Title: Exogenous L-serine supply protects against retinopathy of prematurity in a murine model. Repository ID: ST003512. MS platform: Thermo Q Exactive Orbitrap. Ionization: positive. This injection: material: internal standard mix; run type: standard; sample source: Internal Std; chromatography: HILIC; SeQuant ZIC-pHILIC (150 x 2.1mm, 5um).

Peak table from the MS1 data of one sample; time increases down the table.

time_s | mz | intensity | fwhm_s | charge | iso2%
452 | 85.077 | 3.4e4 | 8 | - | -
452 | 128.082 | 2.8e4 | 5 | - | -
452 | 89.071 | 2.4e4 | 5 | - | -
452 | 89.035 | 2.3e4 | 5 | - | -
452 | 156.076 | 2.2e4 | 8 | - | -
452 | 116.082 | 2.1e4 | 5 | - | -
452 | 131.081 | 1.8e4 | 9 | - | -
452 | 99.067 | 1.5e4 | 7 | - | -
452 | 145.097 | 1.5e4 | 8 | - | -
452 | 193.108 | 1.1e4 | 22 | - | -
452 | 138.102 | 9.5e3 | 16 | - | -
452 | 155.081 | 9.2e3 | 37 | - | -
452 | 90.055 | 9.2e3 | 38 | - | -
452 | 87.092 | 8.8e3 | 21 | - | -
452 | 221.083 | 8.6e3 | 17 | - | -
452 | 213.125 | 8.5e3 | 9 | - | -
452 | 258.975 | 8.1e3 | 59 | - | -
452 | 69.045 | 7.6e3 | 5 | - | -
452 | 127.061 | 7.5e3 | 12 | - | -
453 | 177.057 | 7.7e3 | 71 | - | -
454 | 106.062 | 2.7e4 | 14 | - | -
456 | 105.954 | 4.7e4 | 8 | - | -
456 | 341.014 | 6.7e3 | 37 | - | -
456 | 175.052 | 6.4e3 | 11 | - | -
457 | 89.055 | 3.2e4 | 5 | - | -
457 | 132.965 | 2.7e4 | 182 | - | -
457 | 387.136 | 7.6e3 | 26 | - | -
457 | 92.047 | 7.2e3 | 12 | - | -
458 | 235.060 | 4.7e4 | 164 | - | -
458 | 750.561 | 2.0e4 | 185 | - | -
458 | 153.134 | 1.2e4 | 16 | - | -
458 | 447.346 | 9.6e3 | 62 | - | -
458 | 345.097 | 7.9e3 | 59 | - | -
460 | 227.011 | 1.4e4 | 11 | - | -
460 | 391.283 | 7.2e3 | 73 | - | -
460 | 216.035 | 6.9e3 | 30 | - | -
460 | 78.985 | 6.8e3 | 120 | - | -
460 | 265.034 | 6.1e3 | 25 | - | -
461 | 127.073 | 5.6e4 | 14 | - | -
461 | 105.954 | 5.4e4 | 9 | - | -
461 | 155.154 | 4.9e4 | 22 | - | -
461 | 234.917 | 2.1e4 | 167 | - | -
461 | 135.060 | 1.2e4 | 11 | - | -
461 | 322.847 | 1.1e4 | 74 | - | -
461 | 189.073 | 7.8e3 | 15 | - | -
461 | 326.843 | 7.7e3 | 67 | - | -
461 | 180.027 | 7.4e3 | 8 | - | -
461 | 240.004 | 7.1e3 | 122 | - | -
461 | 212.896 | 6.8e3 | 60 | - | -
461 | 469.937 | 6.1e3 | 25 | - | -
462 | 144.951 | 3.7e4 | 32 | - | -
462 | 200.058 | 1.4e4 | 104 | - | -
462 | 315.300 | 8.9e3 | 197 | - | -
462 | 274.931 | 7.4e3 | 60 | - | -
462 | 343.130 | 6.6e3 | 41 | - | -
462 | 187.144 | 6.5e3 | 22 | - | -
464 | 123.085 | 5.7e4 | 136 | - | -
464 | 231.046 | 1.5e4 | 62 | - | -
464 | 176.961 | 6.5e3 | 18 | - | -
464 | 167.037 | 6.4e3 | 26 | - | -
464 | 225.109 | 5.9e3 | 10 | - | -
465 | 283.044 | 1.3e4 | 145 | - | -
465 | 221.897 | 1.0e4 | 172 | - | -
465 | 316.284 | 6.6e3 | 36 | - | -
465 | 382.876 | 6.6e3 | 25 | - | -
465 | 721.644 | 6.3e3 | 75 | - | -
465 | 180.101 | 6.1e3 | 25 | - | -
465 | 93.045 | 6.1e3 | 23 | - | -
465 | 323.162 | 5.9e3 | 11 | - | -
465 | 174.112 | 5.9e3 | 44 | - | -
466 | 231.065 | 7.8e3 | 48 | - | -
466 | 225.041 | 6.8e3 | 60 | - | -
468 | 137.046 | 3.6e4 | 16 | - | -
468 | 122.106 | 1.5e4 | 27 | - | -
468 | 307.043 | 1.3e4 | 16 | - | -
468 | 127.075 | 7.4e3 | 49 | - | -
468 | 350.074 | 6.3e3 | 16 | - | -
469 | 391.960 | 1.4e4 | 31 | - | -
469 | 172.041 | 9.7e3 | 23 | - | -
469 | 251.031 | 8.4e3 | 62 | - | -
469 | 273.039 | 8.3e3 | 29 | - | -
469 | 136.075 | 7.5e3 | 46 | - | -
469 | 342.974 | 6.8e3 | 29 | - | -
469 | 141.051 | 6.6e3 | 19 | - | -
469 | 420.952 | 6.6e3 | 23 | - | -
469 | 165.059 | 6.3e3 | 40 | - | -
471 | 245.023 | 3.0e4 | 68 | - | -
471 | 206.024 | 2.1e4 | 171 | - | -
471 | 183.101 | 6.7e3 | 45 | - | -
471 | 356.290 | 6.4e3 | 17 | - | -
471 | 123.117 | 6.4e3 | 13 | - | -
471 | 224.048 | 6.0e3 | 53 | - | -
471 | 96.996 | 6.0e3 | 18 | - | -
472 | 263.109 | 1.9e4 | 15 | - | -
472 | 170.087 | 1.1e4 | 14 | - | -
472 | 199.985 | 1.0e4 | 37 | - | -
472 | 241.127 | 8.0e3 | 11 | - | -
472 | 252.996 | 6.6e3 | 14 | - | -
473 | 163.039 | 1.0e4 | 13 | - | -
473 | 218.936 | 7.2e3 | 27 | - | -
473 | 372.150 | 6.9e3 | 7 | - | -
473 | 147.076 | 6.4e3 | 48 | - | -
473 | 473.319 | 6.0e3 | 14 | - | -
475 | 160.096 | 1.0e4 | 44 | - | -
475 | 140.124 | 1.0e4 | 15 | - | -
475 | 138.091 | 6.3e3 | 13 | - | -
475 | 243.206 | 6.3e3 | 23 | - | -
478 | 146.948 | 1.7e4 | 22 | - | -
478 | 122.106 | 1.2e4 | 14 | - | -
478 | 350.077 | 8.5e3 | 18 | - | -
478 | 169.097 | 6.8e3 | 18 | - | -
479 | 92.095 | 3.1e4 | 6 | - | -
479 | 92.127 | 3.0e4 | 10 | - | -
479 | 153.091 | 9.4e3 | 104 | - | -
479 | 82.066 | 7.0e3 | 35 | - | -
481 | 145.014 | 3.7e4 | 18 | - | -
481 | 161.101 | 9.1e3 | 12 | - | -
481 | 137.071 | 6.4e3 | 22 | - | -
481 | 237.195 | 6.0e3 | 7 | - | -
482 | 259.118 | 1.1e4 | 19 | - | -
482 | 199.056 | 9.1e3 | 14 | - | -
483 | 217.096 | 5.0e4 | 18 | - | -
483 | 223.075 | 6.5e3 | 16 | - | -
485 | 78.956 | 8.3e3 | 72 | - | -
485 | 133.105 | 6.7e3 | 45 | - | -
486 | 148.096 | 1.3e4 | 18 | - | -
486 | 137.112 | 1.2e4 | 16 | - | -
486 | 306.180 | 1.1e4 | 15 | - | -
486 | 379.166 | 8.9e3 | 17 | - | -
486 | 187.144 | 6.5e3 | 26 | - | -
486 | 107.061 | 6.5e3 | 67 | - | -
487 | 147.011 | 4.7e4 | 7 | - | -
487 | 293.062 | 6.6e3 | 55 | - | -
487 | 387.136 | 6.4e3 | 25 | - | -
489 | 115.087 | 2.0e4 | 20 | - | -
489 | 107.086 | 8.4e3 | 95 | - | -
489 | 167.037 | 7.2e3 | 22 | - | -
489 | 429.147 | 6.5e3 | 8 | - | -
489 | 211.105 | 6.3e3 | 37 | - | -
489 | 128.143 | 6.1e3 | 19 | - | -
489 | 252.996 | 6.1e3 | 18 | - | -
490 | 109.076 | 1.2e4 | 140 | - | -
490 | 276.107 | 6.9e3 | 40 | - | -
490 | 328.159 | 6.5e3 | 11 | - | -
491 | 156.149 | 9.5e3 | 177 | - | -
491 | 292.070 | 6.9e3 | 15 | - | -
491 | 240.004 | 6.2e3 | 38 | - | -
491 | 337.146 | 5.9e3 | 10 | - | -
493 | 194.885 | 2.2e4 | 115 | - | -
493 | 146.948 | 1.8e4 | 24 | - | -
493 | 122.098 | 1.6e4 | 12 | - | -
493 | 357.146 | 1.5e4 | 183 | - | -
493 | 278.902 | 1.1e4 | 27 | - | -
493 | 385.177 | 9.5e3 | 67 | - | -
493 | 332.952 | 7.9e3 | 168 | - | -
493 | 352.908 | 7.0e3 | 57 | - | -
493 | 72.045 | 6.2e3 | 20 | - | -
493 | 168.595 | 5.9e3 | 8 | - | -
494 | 207.098 | 1.4e4 | 11 | - | -
494 | 142.050 | 7.7e3 | 71 | - | -
494 | 343.130 | 7.6e3 | 16 | - | -
494 | 474.893 | 7.6e3 | 62 | - | -
494 | 144.065 | 7.6e3 | 159 | - | -
494 | 84.429 | 7.5e3 | 24 | - | -
494 | 473.319 | 7.1e3 | 8 | - | -
494 | 200.127 | 6.6e3 | 31 | - | -
494 | 226.091 | 6.4e3 | 18 | - | -
494 | 196.954 | 5.9e3 | 8 | - | -
495 | 83.061 | 4.8e4 | 22 | - | -
495 | 144.927 | 1.6e4 | 27 | - | -
495 | 282.051 | 9.4e3 | 69 | - | -
495 | 264.036 | 9.3e3 | 71 | - | -
495 | 318.938 | 8.2e3 | 14 | - | -
495 | 382.876 | 8.0e3 | 11 | - | -
495 | 113.035 | 7.0e3 | 69 | - | -
495 | 266.074 | 6.4e3 | 38 | - | -
495 | 400.886 | 6.1e3 | 70 | - | -
495 | 128.045 | 6.0e3 | 20 | - | -
497 | 141.051 | 8.3e3 | 14 | - | -
498 | 112.112 | 8.2e3 | 34 | - | -
500 | 128.953 | 3.8e4 | 27 | - | -
500 | 218.936 | 1.1e4 | 26 | - | -
500 | 210.898 | 8.6e3 | 33 | - | -
500 | 309.226 | 6.4e3 | 11 | - | -
500 | 95.024 | 6.2e3 | 11 | - | -
500 | 171.112 | 6.1e3 | 19 | - | -
500 | 189.040 | 6.0e3 | 15 | - | -
501 | 188.070 | 3.6e4 | 16 | 1 | -
501 | 205.097 | 2.7e4 | 14 | - | -
501 | 184.180 | 6.7e3 | 15 | - | -
502 | 121.081 | 1.8e4 | 15 | - | -
502 | 323.162 | 7.0e3 | 19 | - | -
502 | 128.082 | 6.1e3 | 26 | - | -
502 | 147.076 | 6.1e3 | 18 | - | -
504 | 105.954 | 5.5e4 | 26 | - | -
504 | 136.063 | 4.6e4 | 14 | - | -
504 | 150.066 | 2.1e4 | 14 | - | -
504 | 112.039 | 7.5e3 | 11 | - | -
504 | 135.117 | 6.4e3 | 45 | - | -
505 | 89.055 | 5.3e4 | 14 | - | -
505 | 74.087 | 3.2e4 | 7 | - | -
505 | 265.034 | 6.7e3 | 8 | - | -
505 | 112.095 | 6.3e3 | 31 | - | -
505 | 137.082 | 6.2e3 | 67 | - | -
506 | 139.148 | 5.6e4 | 11 | - | -
506 | 188.128 | 4.7e4 | 18 | 1 | -
506 | 167.086 | 1.2e4 | 12 | - | -
506 | 140.124 | 8.6e3 | 12 | - | -
506 | 111.081 | 6.3e3 | 9 | - | -
508 | 199.056 | 9.1e3 | 11 | - | -
508 | 200.183 | 6.7e3 | 45 | - | -
509 | 183.082 | 4.9e4 | 14 | - | -
509 | 137.112 | 1.0e4 | 12 | - | -
509 | 122.057 | 9.1e3 | 20 | - | -
510 | 82.052 | 3.0e4 | 14 | - | -
510 | 161.100 | 9.0e3 | 11 | - | -
510 | 124.095 | 6.1e3 | 29 | - | -
512 | 217.096 | 4.1e4 | 14 | - | -
512 | 138.122 | 3.1e4 | 15 | - | -
512 | 91.114 | 2.0e4 | 15 | - | -
512 | 306.180 | 1.1e4 | 16 | - | -
512 | 78.338 | 6.5e3 | 14 | - | -
513 | 83.060 | 3.4e4 | 14 | - | -
513 | 157.077 | 1.2e4 | 16 | - | -
513 | 379.167 | 9.9e3 | 11 | - | -
513 | 303.081 | 9.7e3 | 7 | - | -
513 | 259.118 | 8.7e3 | 15 | - | -
513 | 221.732 | 7.4e3 | 120 | - | -
514 | 106.062 | 1.6e4 | 16 | - | -
514 | 249.060 | 1.1e4 | 8 | - | -
514 | 202.926 | 8.2e3 | 12 | - | -
514 | 224.945 | 6.3e3 | 10 | - | -
516 | 178.986 | 4.1e4 | 12 | - | -
516 | 145.014 | 3.2e4 | 8 | - | -
516 | 156.990 | 2.2e4 | 14 | - | -
516 | 210.929 | 1.2e4 | 11 | - | -
516 | 181.014 | 1.0e4 | 8 | - | -
516 | 88.436 | 7.4e3 | 77 | - | -
516 | 187.107 | 6.9e3 | 29 | - | -
517 | 208.934 | 2.3e4 | 14 | - | -
517 | 194.997 | 1.9e4 | 12 | - | -
517 | 188.947 | 1.4e4 | 14 | - | -
517 | 200.967 | 1.4e4 | 15 | - | -
517 | 115.964 | 1.2e4 | 12 | - | -
517 | 167.986 | 1.1e4 | 7 | - | -
517 | 109.043 | 1.0e4 | 12 | - | -
517 | 224.908 | 9.5e3 | 14 | - | -
517 | 169.001 | 8.8e3 | 11 | - | -
517 | 124.112 | 8.4e3 | 90 | - | -
517 | 202.963 | 6.0e3 | 7 | - | -
519 | 193.001 | 5.3e4 | 12 | - | -
519 | 108.060 | 3.6e4 | 15 | - | -
519 | 141.983 | 3.2e4 | 14 | - | -
519 | 186.952 | 3.0e4 | 14 | - | -
519 | 165.990 | 2.7e4 | 11 | - | -
519 | 209.012 | 2.6e4 | 14 | - | -
519 | 214.983 | 2.5e4 | 12 | - | -
519 | 164.970 | 2.1e4 | 14 | - | -
519 | 287.995 | 1.9e4 | 10 | - | -
519 | 180.981 | 1.6e4 | 14 | - | -
519 | 222.949 | 1.5e4 | 12 | - | -
519 | 108.011 | 1.5e4 | 14 | - | -
519 | 216.009 | 1.5e4 | 16 | - | -
519 | 98.097 | 1.3e4 | 141 | - | -
519 | 230.916 | 1.1e4 | 15 | - | -
519 | 174.038 | 8.9e3 | 19 | - | -
519 | 102.029 | 6.9e3 | 8 | - | -
519 | 78.339 | 6.4e3 | 10 | - | -
519 | 100.621 | 6.0e3 | 59 | - | -
520 | 157.078 | 3.4e4 | 14 | - | -
520 | 89.042 | 2.4e4 | 15 | - | -
520 | 96.081 | 2.0e4 | 153 | - | -
520 | 139.048 | 2.0e4 | 11 | - | -
520 | 157.064 | 1.6e4 | 16 | - | -
520 | 89.025 | 1.6e4 | 15 | - | -
520 | 178.054 | 1.6e4 | 14 | - | -
520 | 154.056 | 1.4e4 | 11 | - | -
520 | 323.133 | 1.3e4 | 11 | - | -
520 | 150.058 | 1.1e4 | 15 | - | -
520 | 158.986 | 1.1e4 | 10 | - | -
520 | 93.056 | 1.0e4 | 14 | - | -
520 | 289.990 | 9.8e3 | 8 | - | -
520 | 266.013 | 9.7e3 | 11 | - | -
520 | 280.028 | 8.9e3 | 11 | - | -
520 | 154.065 | 7.5e3 | 14 | - | -
520 | 90.037 | 6.6e3 | 10 | - | -
521 | 234.049 | 5.4e4 | 12 | - | -
521 | 145.013 | 3.6e4 | 11 | - | -
521 | 170.153 | 8.0e3 | 40 | - | -
521 | 84.431 | 6.7e3 | 16 | - | -
521 | 145.097 | 6.6e3 | 84 | - | -
521 | 112.039 | 6.1e3 | 7 | - | -
521 | 77.028 | 6.0e3 | 5 | - | -
523 | 111.059 | 4.3e4 | 14 | - | -
523 | 120.038 | 1.1e4 | 14 | - | -
523 | 177.087 | 1.0e4 | 12 | - | -
523 | 115.075 | 8.7e3 | 144 | - | -
523 | 235.045 | 8.2e3 | 11 | - | -
523 | 69.875 | 6.3e3 | 19 | - | -
524 | 109.043 | 1.5e4 | 14 | - | -
524 | 139.054 | 8.5e3 | 12 | - | -
525 | 138.018 | 2.9e4 | 15 | - | -
525 | 259.020 | 2.4e4 | 15 | - | -
525 | 100.040 | 2.0e4 | 15 | - | -
525 | 154.056 | 9.2e3 | 7 | - | -
525 | 217.993 | 8.8e3 | 15 | - | -
525 | 183.101 | 6.8e3 | 12 | - | -
525 | 144.065 | 6.0e3 | 8 | - | -
527 | 132.095 | 2.0e4 | 11 | - | -
527 | 261.018 | 1.1e4 | 14 | - | -
528 | 121.040 | 1.9e4 | 11 | - | -
528 | 96.922 | 1.6e4 | 14 | - | -
528 | 93.045 | 1.1e4 | 22 | - | -
528 | 112.896 | 7.9e3 | 8 | - | -
530 | 82.945 | 1.3e4 | 14 | - | -
530 | 244.190 | 9.3e3 | 71 | - | -
530 | 177.057 | 7.9e3 | 63 | - | -
530 | 379.237 | 7.8e3 | 115 | - | -
530 | 156.984 | 7.7e3 | 8 | - | -
530 | 120.066 | 7.0e3 | 21 | - | -
530 | 78.985 | 6.6e3 | 100 | - | -
530 | 265.003 | 6.1e3 | 21 | - | -
530 | 98.919 | 5.9e3 | 7 | - | -
531 | 80.948 | 4.2e4 | 14 | - | -
531 | 347.144 | 8.3e3 | 65 | - | -
531 | 273.060 | 7.5e3 | 40 | - | -
531 | 184.180 | 6.6e3 | 31 | - | -
531 | 224.048 | 6.6e3 | 10 | - | -
534 | 244.092 | 9.2e3 | 33 | - | -
534 | 258.975 | 6.9e3 | 56 | - | -
535 | 170.064 | 2.2e4 | 297 | - | -
535 | 169.133 | 7.7e3 | 128 | - | -
535 | 82.066 | 7.6e3 | 69 | - | -
535 | 78.338 | 6.8e3 | 44 | - | -
535 | 165.059 | 6.5e3 | 159 | - | -
535 | 252.996 | 6.2e3 | 42 | - | -
536 | 204.043 | 9.2e3 | 46 | - | -
538 | 447.346 | 6.0e3 | 53 | - | -
538 | 150.055 | 6.0e3 | 36 | - | -
539 | 204.014 | 8.1e3 | 235 | - | -
539 | 112.039 | 6.4e3 | 61 | - | -
539 | 135.117 | 6.3e3 | 36 | - | -
539 | 126.077 | 5.9e3 | 24 | - | -
541 | 139.123 | 5.5e4 | 113 | - | -
541 | 164.091 | 1.0e4 | 36 | - | -
541 | 221.897 | 8.3e3 | 58 | - | -
542 | 227.113 | 1.2e4 | 121 | - | -
542 | 206.124 | 8.7e3 | 13 | - | -
542 | 273.039 | 8.5e3 | 50 | - | -
542 | 299.257 | 7.7e3 | 68 | - | -
542 | 142.050 | 7.1e3 | 72 | - | -
542 | 138.091 | 6.5e3 | 36 | - | -
543 | 144.951 | 3.8e4 | 20 | - | -
543 | 391.960 | 1.3e4 | 64 | - | -
543 | 151.011 | 6.5e3 | 39 | - | -
545 | 202.154 | 8.0e3 | 31 | - | -
545 | 176.091 | 7.4e3 | 10 | - | -
546 | 146.948 | 1.7e4 | 68 | - | -
546 | 146.117 | 7.2e3 | 10 | - | -
546 | 200.183 | 6.7e3 | 103 | - | -
546 | 316.284 | 6.6e3 | 67 | - | -
548 | 137.116 | 5.4e4 | 14 | - | -
548 | 306.080 | 5.1e4 | 14 | 1 | -
548 | 322.054 | 2.8e4 | 15 | - | -
548 | 90.095 | 2.3e4 | 14 | - | -
548 | 182.165 | 1.2e4 | 86 | - | -
548 | 252.126 | 9.8e3 | 61 | - | -
549 | 284.098 | 3.3e4 | 15 | - | -
549 | 382.876 | 7.1e3 | 57 | - | -
549 | 110.060 | 6.8e3 | 117 | - | -
549 | 187.144 | 6.5e3 | 55 | - | -
549 | 111.067 | 6.1e3 | 35 | - | -
550 | 192.887 | 1.9e4 | 59 | - | -
550 | 194.885 | 1.9e4 | 56 | - | -
550 | 322.847 | 1.2e4 | 53 | - | -
550 | 224.048 | 6.9e3 | 35 | - | -
550 | 323.162 | 6.5e3 | 49 | - | -
550 | 309.226 | 6.0e3 | 15 | - | -
552 | 105.954 | 5.7e4 | 10 | - | -
552 | 145.013 | 3.7e4 | 13 | - | -
552 | 200.058 | 1.2e4 | 102 | - | -
552 | 279.158 | 9.2e3 | 83 | - | -
552 | 274.931 | 7.7e3 | 54 | - | -
552 | 164.995 | 6.4e3 | 54 | - | -
552 | 155.081 | 6.2e3 | 21 | - | -
552 | 167.025 | 6.1e3 | 17 | - | -
552 | 204.086 | 6.0e3 | 37 | - | -
552 | 140.011 | 5.9e3 | 35 | - | -
553 | 83.061 | 4.9e4 | 54 | - | -
553 | 219.899 | 1.1e4 | 103 | - | -
553 | 251.031 | 1.0e4 | 54 | - | -
553 | 120.081 | 9.2e3 | 81 | - | -
553 | 359.025 | 9.0e3 | 106 | - | -
553 | 208.117 | 7.9e3 | 139 | - | -
553 | 112.095 | 7.0e3 | 76 | - | -
553 | 78.337 | 6.5e3 | 32 | - | -
555 | 331.063 | 1.1e4 | 52 | - | -
555 | 160.108 | 6.3e3 | 42 | - | -
556 | 323.001 | 1.1e4 | 109 | - | -
556 | 142.159 | 7.5e3 | 25 | - | -
